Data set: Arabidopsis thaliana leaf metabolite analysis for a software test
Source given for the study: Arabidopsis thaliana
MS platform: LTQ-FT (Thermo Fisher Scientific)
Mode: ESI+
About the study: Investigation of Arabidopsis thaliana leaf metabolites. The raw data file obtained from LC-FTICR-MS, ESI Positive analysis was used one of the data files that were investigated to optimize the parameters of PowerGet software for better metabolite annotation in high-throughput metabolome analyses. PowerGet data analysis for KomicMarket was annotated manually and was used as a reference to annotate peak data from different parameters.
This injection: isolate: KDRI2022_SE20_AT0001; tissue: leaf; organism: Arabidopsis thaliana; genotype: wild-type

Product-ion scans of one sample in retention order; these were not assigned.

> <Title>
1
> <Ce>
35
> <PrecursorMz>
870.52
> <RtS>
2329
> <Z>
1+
349.16=15
373.24=15
484.35=22
494.14=16
514.35=23
532.18=23
543.06=37
567.39=16
573.33=38
586.36=25
589.18=21
657.10=33
792.46=15
820.36=36
834.27=16
836.37=100
838.69=18
852.20=61

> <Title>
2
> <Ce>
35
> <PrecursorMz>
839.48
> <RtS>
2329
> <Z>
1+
533.23=100
534.25=9
547.30=49
554.13=11
573.28=10
583.40=8
594.20=8
599.32=11
613.63=25
627.39=18
632.25=11
653.33=9
677.27=8
679.33=24
793.52=7
804.58=13
811.61=40
821.32=20

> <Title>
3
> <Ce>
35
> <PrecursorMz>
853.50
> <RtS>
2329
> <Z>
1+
480.05=24
515.38=25
551.46=35
561.23=66
568.27=47
597.09=29
611.13=32
613.09=100
629.45=38
639.35=27
690.98=35
694.09=36
706.87=23
722.24=25
723.96=47
729.04=21
772.46=22
835.34=47

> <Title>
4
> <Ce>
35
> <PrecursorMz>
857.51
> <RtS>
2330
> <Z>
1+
439.29=5
533.25=100
551.36=6
565.21=79
633.36=4
675.29=11
695.48=10
755.49=4
759.33=9
771.37=9
781.30=5
795.38=13
797.41=5
811.50=9
813.32=9
825.43=77
839.35=77
840.37=9

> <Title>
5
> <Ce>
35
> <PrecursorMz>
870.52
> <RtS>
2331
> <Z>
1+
475.30=14
505.08=13
514.43=15
532.34=21
543.23=79
544.45=13
573.32=63
578.33=19
586.31=23
589.22=33
614.28=12
657.28=43
679.96=14
706.81=15
820.38=20
834.15=16
836.43=100
852.35=47

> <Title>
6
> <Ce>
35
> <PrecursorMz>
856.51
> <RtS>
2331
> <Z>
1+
315.09=13
329.32=12
345.36=17
399.39=19
427.77=17
475.21=29
505.26=23
506.24=14
533.29=100
564.39=33
565.20=95
592.23=15
725.69=34
761.50=12
774.95=13
787.52=13
813.51=17
829.49=18

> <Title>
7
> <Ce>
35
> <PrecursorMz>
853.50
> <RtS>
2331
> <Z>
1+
331.21=83
349.55=42
457.01=37
516.13=38
554.92=29
561.15=46
568.26=100
609.51=32
613.16=37
621.41=36
655.42=33
691.14=48
710.51=32
790.24=75
804.26=30
807.28=43
834.68=48
835.43=46

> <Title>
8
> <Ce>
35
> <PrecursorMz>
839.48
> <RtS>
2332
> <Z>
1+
385.14=10
518.13=8
533.28=100
547.21=79
548.14=13
553.53=58
555.49=9
559.00=25
579.28=21
613.18=17
613.94=11
614.54=8
627.38=8
677.56=10
679.30=26
719.42=12
811.49=21
821.21=10

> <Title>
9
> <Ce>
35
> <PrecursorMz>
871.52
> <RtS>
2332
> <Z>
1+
475.50=30
533.36=34
573.22=63
574.13=89
579.28=37
586.23=30
588.31=33
589.29=65
590.21=31
657.32=46
699.27=32
772.91=27
813.45=37
821.69=55
835.31=35
836.56=34
837.23=100
853.59=51

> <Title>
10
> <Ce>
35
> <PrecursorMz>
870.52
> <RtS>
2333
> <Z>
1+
410.24=17
475.38=21
505.19=30
532.33=26
543.41=49
544.27=14
545.41=20
573.15=71
586.42=25
588.84=31
614.36=15
657.21=54
680.40=15
698.37=17
708.55=17
820.79=29
836.35=100
852.43=32

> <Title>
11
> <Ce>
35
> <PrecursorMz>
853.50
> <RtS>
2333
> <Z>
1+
291.26=34
349.26=56
389.79=32
437.13=40
525.35=38
529.41=29
553.56=47
564.49=32
567.22=41
575.30=33
613.16=100
627.64=32
655.14=59
660.19=45
681.34=28
691.20=90
814.75=30
818.14=56

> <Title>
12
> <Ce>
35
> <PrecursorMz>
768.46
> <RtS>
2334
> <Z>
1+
267.32=2
275.32=2
287.26=2
320.34=1
413.17=2
425.24=1
471.11=3
503.37=3
505.25=100
540.34=2
559.44=2
614.25=2
623.59=2
655.32=12
656.73=1
670.65=2
680.22=3
750.33=3

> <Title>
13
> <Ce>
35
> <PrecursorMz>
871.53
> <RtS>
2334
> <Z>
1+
367.17=16
446.81=24
449.29=15
518.28=27
533.15=32
544.39=21
573.12=48
574.31=31
579.27=25
601.52=16
657.31=22
658.27=48
821.04=22
822.27=21
836.75=44
837.48=100
839.53=15
852.92=21

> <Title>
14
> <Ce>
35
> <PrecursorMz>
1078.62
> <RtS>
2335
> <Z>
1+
669.48=10
695.14=100
697.42=11
722.38=23
752.97=12
767.07=45
770.65=48
786.25=40
809.56=62
852.58=56
863.69=35
868.85=20
988.30=13
1003.87=36
1018.50=44

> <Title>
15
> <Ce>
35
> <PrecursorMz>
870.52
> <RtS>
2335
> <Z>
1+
348.84=17
543.27=79
567.41=18
573.24=65
578.34=24
586.27=16
589.20=16
602.26=19
657.26=45
680.47=16
698.44=21
707.48=16
803.47=17
810.54=19
820.35=15
832.20=15
836.45=100
852.39=50

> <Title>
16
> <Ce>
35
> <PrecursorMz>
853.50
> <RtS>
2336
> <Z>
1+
349.10=80
429.77=33
447.15=62
488.97=39
496.39=38
543.23=33
568.32=28
571.31=29
603.36=31
613.05=77
655.23=67
673.48=42
691.49=100
713.25=36
790.15=28
817.57=35
829.06=41
835.39=80

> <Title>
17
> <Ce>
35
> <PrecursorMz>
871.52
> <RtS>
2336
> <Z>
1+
359.04=24
411.19=21
478.19=33
514.29=30
515.45=24
560.57=23
573.26=55
574.36=70
579.15=38
587.27=58
657.80=47
687.34=21
790.25=23
792.34=26
794.60=39
821.70=69
837.36=65
853.33=100

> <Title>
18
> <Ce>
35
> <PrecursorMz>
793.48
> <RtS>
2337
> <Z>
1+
229.36=18
396.52=29
417.18=34
455.24=29
466.35=18
469.11=38
485.37=21
567.40=22
581.31=29
597.63=26
613.29=35
665.30=19
695.25=31
706.40=30
707.32=100
747.38=32
757.47=21
775.41=59

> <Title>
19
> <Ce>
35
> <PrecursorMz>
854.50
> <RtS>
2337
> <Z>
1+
341.35=29
360.26=25
512.85=41
637.56=25
640.14=100
641.98=37
645.91=30
653.45=35
658.49=34
659.62=36
690.01=34
691.99=30
693.28=35
807.16=25
808.26=55
822.67=75
831.58=49
836.42=49

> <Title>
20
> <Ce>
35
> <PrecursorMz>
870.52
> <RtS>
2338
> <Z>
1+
475.56=18
495.87=32
532.37=53
535.31=19
543.32=44
567.27=41
573.18=100
586.35=30
588.58=17
644.24=33
657.18=55
690.31=22
698.37=18
821.22=40
824.65=25
836.37=74
838.31=32
852.36=83

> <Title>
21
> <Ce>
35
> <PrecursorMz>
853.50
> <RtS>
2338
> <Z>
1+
293.25=63
331.37=41
337.21=43
347.27=37
426.88=53
439.76=46
529.35=63
561.25=41
619.54=44
639.33=40
659.34=100
690.67=60
691.43=71
766.88=46
779.57=54
790.16=98
830.47=48
835.51=72

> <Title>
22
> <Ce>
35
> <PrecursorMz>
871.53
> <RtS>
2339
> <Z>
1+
397.25=31
519.05=22
533.33=100
545.46=19
572.95=24
628.15=24
658.51=20
699.46=31
747.52=18
790.49=30
808.74=29
813.18=57
821.67=66
822.85=21
825.18=20
833.45=20
835.38=55
837.31=35

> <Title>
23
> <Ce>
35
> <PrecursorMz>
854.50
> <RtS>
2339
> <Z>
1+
331.37=39
349.27=25
426.31=17
448.80=17
457.34=17
468.21=33
567.42=22
569.83=23
616.42=20
660.42=34
680.38=20
682.42=18
692.35=100
711.12=31
717.94=20
760.12=19
790.89=18
822.02=20

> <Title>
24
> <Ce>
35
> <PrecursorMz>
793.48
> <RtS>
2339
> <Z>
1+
303.05=14
439.14=10
467.51=13
469.21=42
493.40=8
539.25=9
565.19=36
566.18=10
567.28=17
613.42=18
631.27=9
639.35=11
681.34=18
695.30=11
706.31=27
707.46=100
747.28=10
775.38=45

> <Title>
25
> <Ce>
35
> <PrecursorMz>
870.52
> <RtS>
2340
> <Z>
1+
532.46=100
543.31=84
567.41=61
573.54=70
578.35=46
585.53=62
588.61=55
612.40=55
642.32=43
653.63=53
657.44=41
697.38=54
707.38=41
792.52=48
820.53=87
836.55=61
838.34=44
852.35=82

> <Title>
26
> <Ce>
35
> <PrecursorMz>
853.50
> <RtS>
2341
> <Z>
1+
293.21=36
439.58=63
447.25=52
448.63=29
541.14=28
543.62=28
559.02=33
621.14=33
637.33=61
639.23=38
641.40=46
654.25=83
655.27=100
675.53=26
682.18=28
691.38=59
761.29=40
836.66=31

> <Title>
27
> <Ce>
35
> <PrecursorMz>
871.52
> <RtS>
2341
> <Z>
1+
352.01=24
391.00=29
495.07=36
505.17=34
533.24=74
534.08=27
545.17=28
579.36=100
594.36=30
699.28=26
709.20=35
763.85=39
812.59=40
817.55=25
823.46=37
833.15=35
837.24=33
853.30=50

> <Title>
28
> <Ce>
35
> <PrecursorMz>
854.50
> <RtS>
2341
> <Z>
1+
372.90=33
425.91=49
432.19=52
500.33=32
543.94=34
584.52=39
647.30=30
648.35=34
653.37=40
660.27=45
692.62=49
713.41=56
754.26=46
769.48=72
791.00=34
808.48=30
822.48=100
836.68=54

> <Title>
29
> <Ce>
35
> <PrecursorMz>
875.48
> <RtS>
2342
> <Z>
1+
385.26=18
497.31=24
523.18=30
524.15=16
533.31=31
563.25=17
592.17=51
605.23=35
607.36=36
608.31=17
633.25=19
675.41=29
676.37=22
693.43=36
717.34=100
759.46=17
789.30=28
857.43=64

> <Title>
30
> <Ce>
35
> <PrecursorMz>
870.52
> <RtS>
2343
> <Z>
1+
366.20=32
446.54=33
533.25=49
543.44=49
567.30=49
578.13=56
586.48=40
591.21=35
594.42=40
612.33=29
657.28=37
694.02=45
723.98=34
781.19=29
820.43=76
836.44=43
838.18=39
851.97=100

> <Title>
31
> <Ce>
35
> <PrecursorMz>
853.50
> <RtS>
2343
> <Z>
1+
293.22=59
347.10=51
349.34=50
441.70=35
503.36=100
552.48=37
621.30=62
639.31=68
655.40=77
659.31=66
673.19=80
691.49=56
723.59=51
733.51=39
767.49=66
774.29=48
817.34=33
835.25=45

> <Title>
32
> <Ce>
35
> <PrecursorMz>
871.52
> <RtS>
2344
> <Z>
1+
391.49=21
424.28=21
497.58=37
505.07=50
505.74=26
517.26=21
544.09=22
579.33=82
608.33=87
653.01=30
657.35=29
709.49=48
773.12=21
812.90=100
819.15=26
821.30=24
838.38=23
853.44=70

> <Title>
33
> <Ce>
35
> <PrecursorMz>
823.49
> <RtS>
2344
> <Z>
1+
446.49=65
499.25=100
542.62=26
553.54=70
565.47=61
611.27=41
661.47=42
665.51=31
683.91=38
700.75=27
725.47=27
734.52=31
737.54=36
785.29=48
787.07=32
791.43=33
805.34=74
813.97=71

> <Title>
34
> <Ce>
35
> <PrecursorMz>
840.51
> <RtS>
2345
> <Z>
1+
533.29=100
534.19=21
547.27=80
548.29=51
549.45=32
591.57=17
596.32=22
611.36=34
615.01=19
643.36=36
739.11=24
752.38=16
772.57=17
797.04=29
804.76=35
817.38=19
821.82=46
822.56=25

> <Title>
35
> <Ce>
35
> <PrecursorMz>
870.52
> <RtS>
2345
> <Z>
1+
501.44=34
542.94=61
571.06=49
589.37=53
594.00=36
611.56=53
612.39=62
629.92=51
644.28=57
662.26=43
673.33=100
784.28=65
789.24=37
811.59=64
820.50=34
833.62=44
834.24=50
851.65=82

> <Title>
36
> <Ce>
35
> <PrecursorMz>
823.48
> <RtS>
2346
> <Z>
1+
349.45=13
438.29=18
446.72=19
449.11=31
499.25=26
529.00=16
553.57=32
565.13=32
611.00=27
661.28=14
683.65=16
734.91=18
737.46=30
749.40=14
777.52=20
787.15=15
805.47=100
806.82=17

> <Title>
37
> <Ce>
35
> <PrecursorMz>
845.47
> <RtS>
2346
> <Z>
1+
303.07=2
335.32=2
391.26=3
439.12=1
469.11=13
521.27=4
533.25=63
534.22=2
553.23=100
554.22=3
665.28=1
683.27=5
761.30=13
813.32=2

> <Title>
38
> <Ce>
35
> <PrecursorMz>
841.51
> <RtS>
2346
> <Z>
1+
293.50=6
396.03=7
431.33=10
446.28=7
509.15=6
530.07=7
533.21=100
534.19=8
549.20=76
550.31=12
658.32=6
679.26=11
755.34=8
809.48=20
812.40=5
814.81=7
817.11=8
823.20=29

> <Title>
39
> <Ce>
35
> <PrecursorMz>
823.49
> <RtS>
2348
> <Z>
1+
469.10=35
499.13=32
539.22=36
549.71=44
553.20=40
565.52=37
567.22=43
661.05=39
665.27=58
684.51=68
691.53=33
735.18=52
785.31=49
791.17=92
800.37=31
805.17=88
805.90=77
814.34=100

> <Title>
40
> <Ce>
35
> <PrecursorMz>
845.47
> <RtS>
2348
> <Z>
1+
259.12=1
303.08=2
315.24=1
335.29=2
391.23=3
469.13=14
493.15=1
521.22=4
533.25=61
534.11=2
553.20=100
554.17=4
683.36=5
719.37=1
761.26=14
813.37=1

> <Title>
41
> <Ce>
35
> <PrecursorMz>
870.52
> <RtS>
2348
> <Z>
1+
349.31=44
377.42=41
529.51=40
543.51=70
567.99=42
594.34=71
612.46=52
655.18=58
673.25=42
707.68=45
762.89=62
788.15=51
820.43=100
832.79=54
834.35=44
835.27=52
852.24=76
852.94=54

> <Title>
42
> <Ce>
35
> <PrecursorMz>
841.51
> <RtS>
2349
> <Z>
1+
384.40=6
420.34=6
432.66=5
533.26=100
534.22=10
549.27=72
550.39=5
577.30=8
615.72=12
658.47=4
679.55=5
720.50=9
731.40=8
763.07=4
783.39=7
809.90=5
822.13=7
823.27=28

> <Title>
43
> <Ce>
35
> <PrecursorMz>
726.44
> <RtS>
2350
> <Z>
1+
259.29=10
287.48=18
363.38=18
425.92=8
475.04=25
481.07=17
490.23=22
509.11=13
514.36=15
541.15=9
565.42=100
614.42=26
619.27=23
624.67=23
643.21=44
682.70=24
708.49=11
709.69=15

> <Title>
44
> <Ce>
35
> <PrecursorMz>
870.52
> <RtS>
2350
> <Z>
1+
275.13=35
349.34=32
525.36=31
533.37=50
543.34=74
594.48=34
610.92=28
644.34=68
645.10=32
655.28=100
656.20=28
672.24=26
673.30=28
706.69=53
709.18=26
810.51=27
820.29=37
852.41=47

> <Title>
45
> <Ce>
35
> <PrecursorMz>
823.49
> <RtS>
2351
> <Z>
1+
349.25=22
465.25=16
499.46=19
553.92=55
565.17=100
579.31=26
608.23=15
623.34=15
625.37=15
637.18=18
649.35=17
735.04=17
739.15=19
748.86=14
775.38=14
777.48=29
791.00=20
805.30=27

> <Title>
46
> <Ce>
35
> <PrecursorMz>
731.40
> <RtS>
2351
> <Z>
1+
439.26=37
507.18=1
533.23=100
534.36=3
569.45=2

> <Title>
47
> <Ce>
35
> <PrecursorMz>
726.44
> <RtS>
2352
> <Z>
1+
290.37=16
345.38=100
347.06=97
387.36=11
399.93=37
409.35=71
491.31=80
503.53=11
533.35=22
555.53=46
565.27=93
611.11=30
612.38=95
636.24=76
637.52=37
643.31=84

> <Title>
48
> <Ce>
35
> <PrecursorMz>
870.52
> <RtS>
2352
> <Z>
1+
275.14=22
516.53=29
517.40=38
533.33=20
543.21=100
544.31=58
579.38=32
597.31=37
617.25=23
671.86=21
673.33=28
747.30=19
780.41=48
792.10=23
824.63=19
826.03=27
834.30=24
851.99=26

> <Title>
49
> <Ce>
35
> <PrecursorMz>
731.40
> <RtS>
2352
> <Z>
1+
439.22=45
440.16=1
507.33=1
533.26=100
534.23=4
569.30=3

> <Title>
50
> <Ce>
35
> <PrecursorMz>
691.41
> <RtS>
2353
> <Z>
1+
282.47=29
331.24=34
355.26=39
383.19=47
384.82=49
412.17=34
465.25=32
475.23=43
481.55=33
519.47=39
529.51=73
530.26=34
571.69=54
579.32=51
585.57=50
604.55=29
631.99=32
673.36=100

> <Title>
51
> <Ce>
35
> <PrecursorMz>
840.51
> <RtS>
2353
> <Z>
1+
485.53=27
533.44=79
547.16=27
548.24=48
549.31=44
553.78=36
614.07=42
625.33=27
679.01=25
742.46=27
754.65=35
759.01=32
766.42=39
781.43=21
795.26=28
806.18=25
821.90=100
822.65=64

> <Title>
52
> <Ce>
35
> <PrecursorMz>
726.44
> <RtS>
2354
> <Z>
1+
295.12=8
303.39=9
403.16=54
417.22=15
489.28=12
565.51=100
709.06=9

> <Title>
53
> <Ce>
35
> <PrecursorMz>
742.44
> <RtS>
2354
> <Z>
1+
447.37=27
527.30=33
545.38=30
567.31=33
579.20=33
580.36=41
601.37=71
607.20=63
629.34=62
630.56=46
655.19=100
658.14=20
671.31=21
672.11=32
692.46=25
693.78=30
707.22=23
724.93=37

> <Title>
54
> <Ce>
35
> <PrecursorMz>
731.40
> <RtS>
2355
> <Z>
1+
315.17=2
371.25=2
439.20=79
440.20=2
507.00=1
533.27=100
534.35=5
569.33=3
619.41=1

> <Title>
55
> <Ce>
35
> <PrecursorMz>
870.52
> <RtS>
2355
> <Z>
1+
275.49=66
363.17=60
409.24=51
494.18=62
515.58=63
516.22=78
527.01=80
543.47=100
614.53=46
655.21=83
673.25=47
708.05=63
752.86=57
788.30=67
821.55=75
832.30=72
834.35=55
852.23=99

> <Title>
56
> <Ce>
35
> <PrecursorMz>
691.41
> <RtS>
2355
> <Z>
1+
209.72=46
261.17=28
275.32=33
287.19=22
317.40=25
322.86=30
337.32=62
349.18=56
437.52=29
446.33=17
465.32=30
501.29=42
511.38=30
529.45=61
533.15=100
547.67=44
609.33=24
617.16=54

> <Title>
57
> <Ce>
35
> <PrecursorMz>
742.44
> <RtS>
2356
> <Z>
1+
395.22=17
423.56=22
447.32=24
509.56=47
511.43=21
601.26=100
601.93=19
607.25=41
620.67=17
627.39=20
629.21=35
630.38=53
641.31=32
655.75=57
692.63=34
693.37=42
706.33=96
724.25=30

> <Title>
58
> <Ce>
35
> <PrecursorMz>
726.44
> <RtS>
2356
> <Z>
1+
247.49=58
347.42=23
420.08=14
435.25=69
505.07=16
550.48=82
563.94=24
564.94=50
612.24=100
612.97=57
614.65=42
667.18=93
694.22=21
708.69=61

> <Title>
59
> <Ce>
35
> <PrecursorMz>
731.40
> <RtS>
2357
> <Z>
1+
243.05=1
277.24=1
315.12=2
439.16=100
440.28=2
533.27=87
534.37=3
569.45=3

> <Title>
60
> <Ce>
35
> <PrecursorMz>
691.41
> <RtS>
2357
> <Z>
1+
255.69=63
275.26=37
309.12=48
343.25=27
349.36=81
499.29=29
512.90=41
527.12=66
528.15=36
529.16=47
547.08=45
569.27=59
571.44=64
576.03=31
592.77=44
633.51=86
663.28=33
673.29=100

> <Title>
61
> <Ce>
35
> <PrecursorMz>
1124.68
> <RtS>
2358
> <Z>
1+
863.43=1
864.42=2
882.50=1
898.58=1
899.60=2
949.66=1
994.42=3
995.64=9
1037.76=1
1038.61=4
1062.64=2
1065.76=39
1066.64=100
1067.66=1
1096.60=4
1105.79=7
1106.68=26

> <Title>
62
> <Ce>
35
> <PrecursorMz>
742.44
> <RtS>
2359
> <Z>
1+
367.32=6
451.17=7
503.25=18
545.32=7
563.04=8
601.37=56
607.07=9
607.68=13
630.79=20
655.92=19
658.61=6
684.23=6
693.36=100
710.58=8
724.47=10
727.43=7
730.71=9
731.60=16

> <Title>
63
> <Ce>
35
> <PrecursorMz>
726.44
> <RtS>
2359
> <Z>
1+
235.30=26
277.07=37
347.36=24
431.46=14
433.03=23
477.20=41
523.57=7
538.35=13
564.01=31
565.35=100
614.17=8
615.54=47
625.13=25
679.34=28
699.63=30
708.34=31

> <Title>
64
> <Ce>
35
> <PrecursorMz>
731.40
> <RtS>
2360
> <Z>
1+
315.20=1
439.15=100
440.23=3
533.26=67
534.26=3
569.41=2

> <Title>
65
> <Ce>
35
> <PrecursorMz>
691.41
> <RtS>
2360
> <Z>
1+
246.51=11
271.25=11
293.43=34
339.16=24
399.36=100
427.49=11
479.08=10
527.31=12
529.45=18
559.13=25
571.61=37
579.37=15
591.54=11
643.63=10
654.84=18
663.34=24
664.05=10
673.34=32

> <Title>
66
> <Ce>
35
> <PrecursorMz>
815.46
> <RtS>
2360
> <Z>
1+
333.29=3
371.24=2
437.16=5
439.24=2
453.24=4
479.30=5
505.22=100
506.37=2
523.24=99
533.27=49
551.22=37
605.33=3
653.39=10
703.36=3
717.29=10
727.52=2
729.36=13
771.39=23

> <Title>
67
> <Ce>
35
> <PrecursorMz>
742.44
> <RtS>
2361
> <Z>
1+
399.56=27
531.12=13
538.39=13
579.42=23
580.39=15
601.63=84
607.31=43
612.67=15
630.41=31
645.84=32
646.67=13
655.62=37
656.22=13
679.63=33
693.36=100
702.39=15
724.21=38
727.27=17

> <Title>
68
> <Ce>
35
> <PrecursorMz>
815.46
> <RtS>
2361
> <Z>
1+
437.12=5
439.17=2
453.22=3
479.32=5
505.24=100
506.36=2
523.18=78
533.21=37
534.23=1
551.30=42
605.27=2
635.38=2
653.38=8
703.40=4
717.40=8
729.33=8
733.40=1
771.48=16

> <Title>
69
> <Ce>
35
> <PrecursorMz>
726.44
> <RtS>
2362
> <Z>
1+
308.02=18
428.11=6
492.31=6
509.23=21
516.52=6
529.54=14
533.10=100
547.04=39
565.37=54
569.32=51
583.24=19
614.51=25
680.77=17
708.20=33
709.47=10

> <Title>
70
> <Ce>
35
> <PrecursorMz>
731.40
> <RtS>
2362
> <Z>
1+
315.17=2
439.17=100
440.24=2
533.23=69
534.24=2
569.37=2
619.36=1

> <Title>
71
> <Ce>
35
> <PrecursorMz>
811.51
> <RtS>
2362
308.15=3
666.13=10
666.94=5
679.78=17
680.46=41
681.42=2
722.32=4
723.05=11
727.65=3
728.25=4
736.65=100
737.44=22
788.16=19
789.01=6
793.13=5
794.03=7
801.80=6
802.62=2

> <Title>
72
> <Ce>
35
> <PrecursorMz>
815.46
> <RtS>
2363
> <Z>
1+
333.39=2
437.08=2
439.20=2
453.25=3
479.28=3
505.22=100
506.34=2
523.20=51
524.30=2
533.24=28
551.24=41
552.16=2
635.40=2
653.36=7
703.28=5
717.38=8
729.44=3
771.43=13

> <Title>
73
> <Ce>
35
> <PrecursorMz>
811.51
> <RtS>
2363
308.16=3
665.65=4
666.44=13
671.54=2
680.10=45
680.95=16
722.74=13
723.57=3
727.77=5
728.39=2
736.30=27
736.97=100
737.95=5
788.17=18
788.81=6
793.54=7
794.40=3
802.01=6

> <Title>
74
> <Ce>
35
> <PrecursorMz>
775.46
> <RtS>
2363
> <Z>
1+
349.29=7
465.15=64
481.27=60
483.23=9
497.33=11
505.32=23
519.29=27
535.22=100
551.33=34
595.37=28
613.38=41
691.40=8
703.27=12
705.22=13
707.45=10
715.38=12
739.12=11
757.32=83
